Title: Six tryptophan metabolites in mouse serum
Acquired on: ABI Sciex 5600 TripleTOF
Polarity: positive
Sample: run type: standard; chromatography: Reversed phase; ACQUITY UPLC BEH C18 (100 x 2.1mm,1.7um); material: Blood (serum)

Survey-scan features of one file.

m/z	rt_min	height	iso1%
897.104	15.37	1.9e3	-
759.569	15.37	1.8e3	-
720.588	15.41	2.9e3	52
822.580	15.41	2.3e3	-
896.057	15.41	1.4e3	-
796.617	15.45	5.4e3	-
772.576	15.45	3.4e3	-
339.181	15.45	2.7e3	-
814.060	15.45	1.4e3	-
785.086	15.50	5.6e3	42
828.562	15.50	3.7e3	-
803.060	15.50	3.3e3	-
801.610	15.50	2.5e3	-
748.577	15.50	1.8e3	-
384.324	15.50	1.6e3	-
771.565	15.50	1.4e3	-
338.173	15.50	1.2e3	-
506.359	15.54	1.1e4	-
746.603	15.54	6.6e3	-
747.619	15.54	2.6e3	-
890.520	15.54	2.5e3	-
908.503	15.54	2.4e3	-
397.183	15.54	2.0e3	-
864.522	15.54	1.8e3	-
660.303	15.54	1.8e3	-
420.269	15.54	1.6e3	-
825.618	15.54	1.4e3	-
784.102	15.58	5.0e3	57
341.180	15.58	1.6e3	-
806.578	15.63	3.0e3	-
785.591	15.63	2.7e3	-
785.579	15.67	5.8e3	-
772.617	15.67	4.2e3	-
769.554	15.67	3.5e3	-
802.054	15.67	2.9e3	108
843.466	15.67	2.7e3	-
776.546	15.67	2.4e3	-
758.165	15.67	2.3e3	-
770.548	15.67	1.3e3	-
869.765	15.71	9.7e3	-
429.322	15.71	4.4e3	-
799.668	15.71	3.9e3	-
810.090	15.71	2.9e3	-
809.089	15.71	2.6e3	-
871.869	15.71	1.9e3	-
808.017	15.71	1.8e3	-
409.255	15.71	1.7e3	-
517.371	15.71	1.4e3	-
865.521	15.71	1.4e3	-
838.622	15.76	5.6e3	43
796.579	15.76	2.7e3	-
319.163	15.76	2.0e3	-
820.582	15.76	1.7e3	-
798.078	15.76	1.6e3	-
755.576	15.76	1.4e3	-
786.088	15.76	1.2e3	-
435.766	15.76	1.2e3	-
126.965	15.76	1.1e3	-
798.614	15.80	3.6e3	-
770.604	15.80	2.8e3	52
810.670	15.80	2.2e3	-
757.541	15.80	2.0e3	-
892.876	15.80	1.8e3	-
434.261	15.80	1.3e3	-
818.593	15.84	3.7e3	-
797.621	15.84	3.4e3	-
833.644	15.84	2.3e3	-
896.038	15.84	1.7e3	-
435.773	15.84	1.5e3	-
309.132	15.84	1.2e3	-
768.578	15.89	4.4e3	-
796.075	15.89	3.0e3	-
840.566	15.89	2.9e3	-
761.663	15.89	2.9e3	-
818.850	15.89	2.4e3	-
423.766	15.89	1.7e3	-
822.597	15.89	1.7e3	-
821.084	15.89	1.4e3	94
784.097	15.93	6.0e3	-
856.574	15.93	5.3e3	-
754.572	15.93	2.6e3	-
788.543	15.93	1.3e3	-
813.671	15.97	3.2e3	-
779.574	15.97	3.1e3	-
800.615	15.97	3.0e3	-
720.582	15.97	2.6e3	-
806.576	15.97	2.5e3	-
803.048	15.97	2.5e3	-
397.326	15.97	1.5e3	-
763.592	16.02	1.0e4	38
787.669	16.02	6.8e3	-
795.584	16.02	4.0e3	-
822.632	16.02	3.4e3	-
843.458	16.02	2.8e3	-
756.552	16.02	2.5e3	-
748.598	16.02	1.9e3	-
391.283	16.02	1.5e3	-
792.549	16.06	4.0e3	63
769.583	16.06	3.9e3	-
785.661	16.06	2.8e3	-
